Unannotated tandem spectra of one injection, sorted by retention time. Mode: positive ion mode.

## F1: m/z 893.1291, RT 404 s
LESS ABUNDANT (10-30%):
99.0746, 115.0708, 235.1592, 302.7085, 331.2169, 331.7332, 360.7509, 389.7830, 398.2822, 418.2859, 505.3373, 563.3832, 795.5537, 853.5847, 862.5967, 863.1020, 890.6599
ABUNDANT (30-100%):
101.0911, 117.0855, 157.0996, 157.1203, 175.1314, 186.1213, 215.1454, 233.1742, 244.1640, 273.1836, 291.2155, 302.2056, 360.2458, 389.2511, 447.2935, 621.4214, 679.4565, 737.5059, 889.6358

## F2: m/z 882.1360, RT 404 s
LESS ABUNDANT (10-30%):
87.0391, 115.0690, 137.1011, 146.1041, 173.1144, 195.1494, 204.1479, 231.1514, 263.1980, 273.2025, 290.1581, 291.7161, 300.2172, 320.2350, 320.7464, 368.2727, 378.2889, 407.2965, 425.3131, 474.3520, 657.4886, 880.0724
ABUNDANT (30-100%):
101.0882, 117.0844, 157.1169, 166.1256, 175.1299, 215.1588, 217.1003, 233.1735, 261.1309, 262.1931, 291.2153, 349.2614, 367.2658, 880.5859

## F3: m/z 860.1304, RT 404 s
LESS ABUNDANT (10-30%):
87.0374, 115.0694, 159.1349, 177.1160, 302.7087, 448.2945, 561.3595, 677.4470, 680.4636, 738.5048, 796.5463
ABUNDANT (30-100%):
99.0745, 101.0906, 117.0859, 157.0992, 157.1186, 175.1305, 186.1216, 215.1440, 233.1735, 244.1647, 273.1863, 302.2078, 331.2271, 360.2491, 389.2512, 447.2950, 505.3326, 563.3786, 621.4174, 622.4201, 679.4631, 737.5021, 795.5390, 853.5888, 858.5781

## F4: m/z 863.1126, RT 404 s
LESS ABUNDANT (10-30%):
81.0248, 87.0376, 99.0749, 115.0706, 159.1345, 206.1378, 264.1809, 291.2167, 302.7068, 360.2486, 503.3206, 564.3787, 677.4487, 859.0804, 859.5834
ABUNDANT (30-100%):
101.0906, 117.0860, 157.1007, 157.1181, 175.1309, 186.1213, 215.1436, 233.1735, 244.1643, 273.1860, 302.2073, 331.2250, 389.2551, 447.2931, 505.3348, 563.3780, 621.4180, 679.4614, 737.5021, 795.5421, 853.5859

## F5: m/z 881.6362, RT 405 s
LESS ABUNDANT (10-30%):
101.0918, 166.1237, 232.1100, 249.1628, 253.1847, 261.1323, 290.1493, 291.7196, 292.2246, 320.7365, 321.2386, 349.7611, 358.2646, 407.2964, 408.3045, 425.3031, 465.3364, 481.2114, 483.3557, 541.3910, 879.5808
ABUNDANT (30-100%):
99.0756, 108.0798, 115.0718, 117.0866, 137.1026, 157.1183, 175.1293, 195.1469, 204.1521, 233.1711, 262.1953, 291.2149, 320.2397, 349.2623, 880.0781

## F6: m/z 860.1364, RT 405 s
LESS ABUNDANT (10-30%):
81.0248, 291.2150, 302.7061, 418.2888, 448.2939, 503.3226, 564.3816, 622.4180, 680.4612, 738.5098
ABUNDANT (30-100%):
99.0763, 101.0918, 115.0702, 117.0863, 157.1022, 157.1180, 175.1298, 186.1220, 206.1386, 215.1436, 233.1735, 244.1646, 273.1858, 302.2079, 331.2256, 360.2490, 389.2552, 447.2951, 505.3358, 563.3743, 621.4181, 679.4619, 737.5019, 795.5457, 853.5851, 858.5775

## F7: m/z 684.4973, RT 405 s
LOW ABUNDANCE (0-10%):
79.0422, 97.0585, 101.0900, 116.0702, 138.8645, 204.1512, 291.2126, 309.2774, 324.2648, 390.0405, 465.3469, 466.3533, 541.3826, 614.3624, 643.3975, 680.5733, 681.4728
LESS ABUNDANT (10-30%):
87.0401, 99.0739, 157.1216, 166.1241, 195.1460, 215.1619, 307.2639, 338.1040, 365.1323, 366.1405, 367.1329, 425.3060, 681.5722
ABUNDANT (30-100%):
108.0799, 115.0708, 117.0873, 137.1044, 175.1311, 233.1756

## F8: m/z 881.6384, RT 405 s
LESS ABUNDANT (10-30%):
87.0392, 99.0739, 101.0893, 115.0690, 159.1334, 166.1255, 215.1589, 224.1654, 231.1594, 291.7175, 300.2214, 320.2384, 349.7614, 350.2617, 378.2743, 387.2864, 407.3098, 416.3023, 445.3282, 484.3541, 523.3774, 599.4388, 877.5977
ABUNDANT (30-100%):
108.0801, 117.0849, 137.1016, 157.1192, 175.1298, 204.1518, 233.1743, 234.1768, 262.1931, 291.2152, 349.2607, 879.5859, 880.0839

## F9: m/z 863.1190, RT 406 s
LESS ABUNDANT (10-30%):
81.0250, 115.0702, 157.1008, 159.1351, 206.1360, 235.1606, 264.1801, 291.2150, 302.7097, 331.7301, 563.3772, 564.3862, 622.4189, 680.4625, 738.5050, 795.5490, 853.5832
ABUNDANT (30-100%):
99.0754, 101.0903, 117.0866, 157.1179, 175.1296, 186.1217, 215.1442, 233.1728, 244.1638, 273.1859, 302.2061, 331.2271, 360.2477, 389.2575, 447.2940, 505.3350, 621.4196, 679.4614, 737.5037

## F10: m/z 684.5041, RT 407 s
LOW ABUNDANCE (0-10%):
234.1742, 235.1768, 309.2291, 337.1055, 483.3478
LESS ABUNDANT (10-30%):
87.0370, 176.1332, 195.1442, 204.1526, 215.1610, 232.1657, 251.1904, 307.2639, 338.1042, 339.1123, 349.2651, 350.2610, 366.1356, 367.1443, 367.2744, 407.2960, 425.3095, 681.4368, 682.5790
ABUNDANT (30-100%):
99.0740, 101.0929, 108.0800, 115.0710, 117.0862, 137.1047, 157.1222, 166.1221, 175.1292, 233.1743, 291.2179, 681.5632

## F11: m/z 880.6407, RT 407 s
LESS ABUNDANT (10-30%):
99.0754, 108.0816, 115.0721, 133.0824, 157.1185, 158.1254, 159.1377, 166.1270, 195.1376, 217.1065, 224.1698, 227.1999, 234.1804, 291.7176, 309.2859, 320.7399, 358.2588, 367.2685, 378.7783, 407.2929, 425.3124, 465.3474, 523.3809, 541.3970, 581.4185, 822.5546, 878.5893
ABUNDANT (30-100%):
101.0888, 117.0858, 137.1020, 175.1308, 233.1729, 262.1949, 291.2145, 320.2379, 349.2606

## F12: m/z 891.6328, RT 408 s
LESS ABUNDANT (10-30%):
302.7081, 503.3159, 738.5038, 887.5872, 888.1063
ABUNDANT (30-100%):
87.0402, 99.0753, 115.0735, 117.0873, 157.1173, 159.1340, 175.1294, 186.1228, 214.1351, 215.1404, 233.1715, 244.1646, 264.1808, 272.1753, 273.1869, 302.2073, 331.2278, 360.2466, 389.2460, 418.2971, 445.2797, 447.3024, 505.3526, 563.3785, 621.4169, 679.4569, 737.5054, 795.5438, 862.6154, 863.0953, 889.6606

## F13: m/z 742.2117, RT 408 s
LOW ABUNDANCE (0-10%):
139.1080, 173.1183, 191.1318, 224.1664, 283.1649, 309.2353, 343.2270, 412.3667, 583.2034, 658.4672, 682.3115
LESS ABUNDANT (10-30%):
87.0370, 101.0910, 109.0853, 115.0705, 137.1026, 157.1172, 166.1249, 176.1310, 204.1559, 262.1942, 291.2114, 349.2685, 407.2979, 425.3105, 483.3512, 541.4019, 738.4969, 739.6100, 740.6177
ABUNDANT (30-100%):
99.0749, 108.0815, 117.0866, 175.1303, 195.1462, 233.1764

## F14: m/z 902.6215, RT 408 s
LOW ABUNDANCE (0-10%):
75.0413, 83.0783, 87.0374, 101.0946, 102.0929, 175.1282, 213.1183, 258.1640, 264.1770, 309.2308, 311.2759, 403.2281, 445.3159, 454.2733, 455.2978, 504.3531, 505.3308, 542.3806, 564.3703, 583.1028, 746.9100, 795.5486, 853.5959, 862.6630, 873.6272, 874.0985, 881.8597, 898.9967, 900.1393, 900.5779
LESS ABUNDANT (10-30%):
117.0856, 563.3864, 679.4691, 899.5898, 900.6379
ABUNDANT (30-100%):
902.6191

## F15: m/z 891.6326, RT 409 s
LESS ABUNDANT (10-30%):
87.0375, 99.0752, 115.0702, 243.1599, 272.1684, 281.0543, 299.0584, 302.2080, 331.2296, 356.0760, 371.1024, 445.1208, 445.2785, 447.2937, 503.3181, 505.3170, 561.3659, 619.4026, 621.4178, 677.4387, 795.5420, 888.6038
ABUNDANT (30-100%):
101.0905, 117.0865, 175.1293, 186.1211, 214.1343, 215.1430, 244.1659, 273.1830, 355.0689, 389.2507, 563.3893, 679.4527, 887.5951, 888.0981

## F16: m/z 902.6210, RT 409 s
LOW ABUNDANCE (0-10%):
87.0759, 99.0760, 115.0688, 117.0866, 156.0945, 175.1295, 186.1192, 212.9953, 215.1622, 229.1363, 233.1774, 265.0107, 299.0538, 302.2018, 309.2894, 323.1824, 331.2045, 389.2536, 427.2750, 447.2661, 447.2900, 505.3277, 560.4826, 589.4869, 621.4097, 737.5188, 808.1298, 815.0194, 840.4228, 899.1386, 899.6192, 899.6758, 900.1277, 900.6421, 901.0930
ABUNDANT (30-100%):
902.6241

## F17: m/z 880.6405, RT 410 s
LOW ABUNDANCE (0-10%):
158.1239, 173.1119, 200.1189, 224.1650, 253.1878, 287.1765, 289.1985, 541.3887
LESS ABUNDANT (10-30%):
87.0390, 108.0803, 118.0897, 159.1326, 176.1345, 195.1440, 234.1773, 291.7199, 320.2363, 349.2625, 367.2664, 407.2940, 425.3062, 483.3483, 599.4390, 715.5155
ABUNDANT (30-100%):
99.0757, 101.0904, 115.0708, 117.0872, 137.1031, 157.1173, 166.1254, 175.1291, 204.1519, 233.1722, 262.1946, 291.2148

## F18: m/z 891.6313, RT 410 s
LESS ABUNDANT (10-30%):
81.0257, 99.0732, 101.0906, 159.1365, 214.1349, 330.2207, 429.0934, 677.4476
ABUNDANT (30-100%):
117.0870, 157.1000, 175.1300, 185.1149, 186.1247, 215.1447, 233.1733, 243.1561, 244.1646, 272.1781, 273.1873, 301.1939, 302.2044, 331.2277, 355.0710, 371.0970, 387.2305, 445.1314, 445.2755, 447.2974, 505.3297, 563.3784, 679.4639, 735.4854, 737.4972, 887.5961, 888.1005, 888.6085

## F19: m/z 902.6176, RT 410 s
LOW ABUNDANCE (0-10%):
110.1120, 117.0880, 157.1163, 175.1230, 206.1399, 243.1535, 273.6943, 277.1359, 310.2008, 329.1904, 331.2261, 357.0645, 382.2746, 447.2933, 448.2859, 484.8558, 505.3354, 563.3865, 621.4233, 622.4197, 625.4664, 679.4520, 737.5048, 738.4831, 834.4501, 853.5876, 861.0627, 892.6251, 893.3898, 899.1460, 899.5698, 899.6364, 900.6452, 901.0796
LESS ABUNDANT (10-30%):
900.1484
ABUNDANT (30-100%):
902.6204

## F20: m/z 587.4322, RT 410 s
LOW ABUNDANCE (0-10%):
155.0627, 157.0935, 159.1336, 204.1521, 248.1652, 271.1561, 328.6956, 337.1003, 585.0521, 585.4426
LESS ABUNDANT (10-30%):
87.0358, 99.0747, 101.0910, 157.1156, 158.1261, 166.1341, 175.0841, 176.1330, 195.1446, 231.1619, 233.1727, 237.0044, 262.1938, 290.1502, 291.2178, 299.1572, 333.1978, 365.1406, 395.3647, 558.0212
ABUNDANT (30-100%):
108.0799, 115.0692, 117.0853, 118.0890, 137.1032, 175.1316

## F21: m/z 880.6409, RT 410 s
LOW ABUNDANCE (0-10%):
118.0888, 217.1029, 287.6847, 425.3101, 445.3161, 657.4742
LESS ABUNDANT (10-30%):
87.0366, 99.0747, 115.0711, 157.1191, 159.1333, 166.1242, 176.1337, 195.1464, 215.1631, 224.1685, 231.1542, 263.2026, 271.2032, 291.7190, 320.2367, 349.2589, 367.2687, 407.3002, 465.3372, 483.3478, 541.3907
ABUNDANT (30-100%):
101.0908, 108.0810, 117.0866, 137.1023, 175.1291, 204.1520, 233.1737, 262.1950, 291.2158

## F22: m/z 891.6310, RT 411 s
LESS ABUNDANT (10-30%):
99.0753, 355.0729, 360.2476, 389.2705, 447.2906, 503.3115, 677.4420, 793.5239, 853.5820, 854.5895, 889.0970
ABUNDANT (30-100%):
101.0902, 115.0688, 117.0851, 157.1185, 175.1304, 185.1117, 186.1226, 215.1443, 233.1722, 243.1567, 244.1640, 273.1826, 302.2062, 331.2237, 387.2372, 445.2767, 505.3352, 563.3766, 679.4611, 680.4640, 737.5126, 795.5477, 887.5978, 888.1003, 888.6060

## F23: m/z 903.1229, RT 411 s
LOW ABUNDANCE (0-10%):
117.0851, 137.1027, 157.1200, 175.1304, 186.1201, 200.1215, 215.1448, 232.1085, 233.1748, 244.1671, 290.1625, 313.2728, 319.1895, 331.7333, 389.2482, 390.2686, 445.2726, 447.2920, 451.0987, 565.5116, 619.3494, 621.4142, 622.4282, 679.4632, 679.4828, 737.4992, 853.5778, 899.1310, 899.5917, 900.1439, 900.6545, 900.7412, 901.1431, 901.3859
ABUNDANT (30-100%):
901.6122, 903.1228

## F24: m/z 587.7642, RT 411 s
LOW ABUNDANCE (0-10%):
118.0929, 158.1239, 161.0808, 205.9820, 225.1731, 231.1397, 234.1785, 239.0626, 262.2090, 273.2032, 320.2309, 367.2627, 387.7884, 396.3702, 413.3732, 425.3168, 537.5912, 541.3851, 585.4647
LESS ABUNDANT (10-30%):
87.0359, 99.0745, 101.0912, 157.1207, 173.1133, 204.1497, 291.2148, 483.3485, 586.0414
ABUNDANT (30-100%):
108.0805, 115.0704, 117.0854, 137.1046, 166.1254, 175.1299, 233.1722, 558.0161

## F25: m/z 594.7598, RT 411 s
LOW ABUNDANCE (0-10%):
173.1220, 341.2753, 434.2954
LESS ABUNDANT (10-30%):
81.0245, 118.0902, 157.1002, 166.1247, 176.1371, 186.1221, 195.1459, 203.1431, 204.1489, 206.1375, 214.1377, 233.1907, 234.8326, 244.1582, 254.1826, 291.2149, 307.2675, 311.3126, 327.3385, 349.2534, 389.2563, 447.3279, 507.3316, 564.3886, 591.4073
ABUNDANT (30-100%):
108.0808, 115.0698, 117.0862, 137.1034, 157.1193, 175.1300, 195.8011, 215.1428

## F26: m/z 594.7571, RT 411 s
LESS ABUNDANT (10-30%):
81.0269, 99.0750, 115.0727, 177.1196, 186.1233, 195.8029, 196.1345, 204.1493, 215.1506, 235.1673, 253.8458, 264.1858, 273.1977, 291.2199, 291.7310, 302.2026, 310.3025, 389.2429, 390.2544, 433.2973, 445.2747, 503.3150, 506.3415, 561.3494, 563.3906
ABUNDANT (30-100%):
108.0816, 117.0848, 137.1032, 157.1201, 166.1276, 175.1303, 195.1486, 233.1693, 307.2643, 447.2930, 505.3320

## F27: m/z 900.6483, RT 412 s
LOW ABUNDANCE (0-10%):
533.3323
LESS ABUNDANT (10-30%):
117.0843, 117.0919, 157.1288, 175.1277, 186.1218, 206.1420, 215.1381, 235.1559, 273.1880, 291.2206, 302.1970, 349.2624, 360.2523, 389.2502, 429.2890, 447.2965, 505.3504, 561.3597, 563.3706, 620.4036, 621.4154, 650.9698, 679.4760, 680.4561, 737.5377, 795.5449, 796.5483, 853.5831, 890.6292, 897.5306, 897.6659, 897.7343, 899.1356
ABUNDANT (30-100%):
737.4899, 900.6558

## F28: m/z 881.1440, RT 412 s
LOW ABUNDANCE (0-10%):
87.0370, 173.1153, 176.1320, 215.1625, 224.1681, 231.1559, 234.1745, 291.7171, 292.2178, 309.2286, 320.7419, 445.3271, 523.3855, 599.4393, 715.5236
LESS ABUNDANT (10-30%):
99.0756, 101.0911, 137.1022, 157.1185, 195.1465, 320.2365, 349.2572, 407.3009, 425.3125, 483.3501, 541.3981, 657.4722
ABUNDANT (30-100%):
108.0818, 115.0707, 117.0868, 166.1245, 175.1299, 204.1529, 233.1736, 262.1945, 291.2151

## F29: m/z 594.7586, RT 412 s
LESS ABUNDANT (10-30%):
101.0901, 146.1070, 157.1201, 158.1227, 186.1201, 224.1656, 231.1715, 235.1570, 244.1691, 251.1849, 254.1771, 273.1897, 279.1970, 302.2032, 310.3118, 387.2310, 389.2483, 390.2505, 505.3381, 505.4062, 564.3855, 592.4012
ABUNDANT (30-100%):
81.0254, 87.0388, 99.0744, 108.0816, 115.0718, 117.0839, 137.1029, 166.1255, 175.1292, 195.1467, 195.8006, 215.1402, 233.1730, 447.2936

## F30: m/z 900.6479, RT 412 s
LOW ABUNDANCE (0-10%):
244.1698, 506.3436, 521.3116, 563.4434, 735.4959, 853.5917, 897.0958, 897.5955
LESS ABUNDANT (10-30%):
115.0694, 117.0861, 157.1194, 186.1203, 206.1416, 235.1584, 264.1779, 273.1875, 291.2151, 331.2149, 331.2454, 389.2453, 447.2975, 501.3000, 563.3782, 621.4195, 679.4547, 680.4672, 737.5011, 795.5422, 854.5884, 891.6426, 892.1158, 898.6051, 899.1389
ABUNDANT (30-100%):
175.1291, 505.3395, 900.6500

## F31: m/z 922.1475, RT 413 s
LESS ABUNDANT (10-30%):
214.1341, 270.7067, 299.7229, 302.6953, 331.2219, 418.2926, 447.2914, 448.3085, 474.3609, 503.3157, 563.3775, 564.3743, 622.4198, 795.5366, 853.5845, 891.6401, 892.1407, 893.1414, 911.6277, 919.6326
ABUNDANT (30-100%):
101.0907, 117.0855, 157.0986, 157.1207, 175.1315, 186.1204, 215.1425, 233.1739, 244.1622, 273.1846, 302.2057, 389.2542, 505.3376, 621.4202, 679.4662, 737.5041

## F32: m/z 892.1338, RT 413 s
LESS ABUNDANT (10-30%):
81.0248, 159.1348, 264.1777, 291.2188, 302.7091, 331.7310, 360.2481, 680.4651, 738.5013, 853.5901
ABUNDANT (30-100%):
99.0746, 101.0903, 115.0706, 117.0864, 157.1005, 157.1192, 175.1305, 186.1219, 206.1381, 215.1428, 233.1736, 235.1584, 244.1645, 273.1864, 302.2073, 331.2274, 389.2605, 447.2924, 505.3358, 563.3794, 621.4187, 679.4637, 737.5029, 795.5466, 888.1005, 888.6078

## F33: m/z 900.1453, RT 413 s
LESS ABUNDANT (10-30%):
87.0399, 101.0932, 115.0697, 117.0857, 157.1182, 175.1319, 186.1223, 206.1353, 235.1619, 244.1592, 273.1868, 313.1949, 331.2089, 331.7263, 389.2502, 447.2925, 475.3812, 506.3370, 561.3626, 563.3813, 565.3691, 622.4297, 736.5056, 737.5077, 738.5041, 795.5353, 796.5537, 853.6008, 897.6723, 898.1562
ABUNDANT (30-100%):
215.1425, 233.1724, 505.3304, 621.4200, 679.4575, 900.1410

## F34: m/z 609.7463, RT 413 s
LOW ABUNDANCE (0-10%):
81.0244, 99.0752, 137.0992, 175.1283, 193.7682, 195.1422, 204.0850, 213.7808, 215.1446, 232.1052, 233.1135, 290.1527, 291.1443, 291.1922, 306.0926, 319.1818, 358.1993, 365.1461, 386.2202, 447.2872, 505.3342, 539.2662, 597.3149, 600.4308
LESS ABUNDANT (10-30%):
87.0372, 108.0818, 117.0871, 155.0764, 174.0695, 194.1039, 213.1189, 261.1346, 357.2022
ABUNDANT (30-100%):
609.7505

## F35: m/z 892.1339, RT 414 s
LESS ABUNDANT (10-30%):
87.0389, 115.0704, 159.1347, 264.1795, 291.2173, 302.7096, 418.2923, 476.3339, 680.4625, 796.5434, 853.5883
ABUNDANT (30-100%):
99.0751, 101.0906, 117.0858, 157.1021, 157.1176, 175.1296, 186.1218, 206.1370, 215.1429, 233.1732, 244.1644, 273.1850, 302.2078, 331.2297, 360.2504, 389.2590, 447.2979, 505.3340, 563.3787, 621.4177, 679.4631, 737.4968, 795.5408, 888.0968, 888.6049

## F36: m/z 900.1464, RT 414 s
LOW ABUNDANCE (0-10%):
166.1284, 206.1362, 233.1759, 302.2090, 345.1268, 476.8334, 506.3434, 564.3715, 622.4186, 853.5919, 889.6687, 892.1256, 897.6680
LESS ABUNDANT (10-30%):
117.0858, 157.1017, 175.1292, 186.1256, 215.1437, 244.1640, 331.2231, 360.2534, 389.2561, 447.2788, 505.3377, 563.3743, 621.4270, 679.4609, 737.5017, 795.5460, 898.1700
ABUNDANT (30-100%):
900.1444

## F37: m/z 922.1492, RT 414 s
LESS ABUNDANT (10-30%):
99.0737, 157.1179, 159.1342, 206.1358, 351.2405, 561.3592, 619.4072, 679.4495, 680.4583, 738.5092, 851.5615, 911.6265, 912.6304
ABUNDANT (30-100%):
115.0698, 117.0853, 175.1283, 186.1202, 215.1427, 233.1706, 244.1653, 273.1855, 302.2033, 302.7111, 331.2265, 360.2498, 360.7487, 389.2670, 447.3026, 505.3351, 534.3733, 563.3757, 621.4276, 737.4996, 795.5529, 853.5708, 891.6319

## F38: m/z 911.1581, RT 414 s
LOW ABUNDANCE (0-10%):
377.2091
LESS ABUNDANT (10-30%):
87.0370, 99.0765, 101.0924, 108.0819, 159.1358, 166.1218, 173.1134, 215.1608, 254.2028, 261.1327, 289.1559, 290.1522, 320.7329, 331.2292, 349.7461, 367.2717, 387.2833, 407.3054, 425.3136, 465.3501, 523.3798, 541.3866, 561.4048, 880.6248, 908.5811
ABUNDANT (30-100%):
117.0869, 137.1021, 157.1192, 175.1305, 204.1513, 233.1732, 262.1947, 291.2169, 909.1077, 909.6155

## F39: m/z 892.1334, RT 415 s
LESS ABUNDANT (10-30%):
81.0243, 115.0702, 157.1005, 159.1339, 206.1367, 235.1603, 264.1801, 291.2143, 302.7087, 418.2904, 564.3785, 680.4655, 738.5057, 853.5828, 888.0978
ABUNDANT (30-100%):
99.0745, 101.0904, 117.0859, 157.1183, 175.1308, 186.1227, 215.1442, 233.1727, 244.1646, 273.1853, 302.2064, 331.2266, 360.2502, 389.2556, 447.2961, 505.3326, 563.3787, 621.4194, 679.4599, 737.5028, 795.5423

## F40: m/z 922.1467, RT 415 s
LESS ABUNDANT (10-30%):
270.7071, 340.2401, 358.2753, 360.2360, 360.7482, 418.2842, 448.2973, 561.3776, 619.4006, 738.5131, 796.5479, 854.5884
ABUNDANT (30-100%):
99.0757, 101.0907, 117.0871, 157.1139, 175.1303, 186.1217, 206.1377, 215.1423, 233.1740, 244.1610, 273.1891, 291.2155, 302.2075, 302.7094, 331.2280, 389.2574, 447.2998, 505.3377, 563.3753, 621.4197, 679.4618, 737.5004, 795.5392, 891.6406

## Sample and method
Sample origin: Homo sapiens
Mass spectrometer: maXis
Study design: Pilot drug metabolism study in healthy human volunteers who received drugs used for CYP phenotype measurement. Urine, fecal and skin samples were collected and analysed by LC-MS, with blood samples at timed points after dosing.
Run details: material: skin; clinical group: healthy
Data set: DrugMetabolism
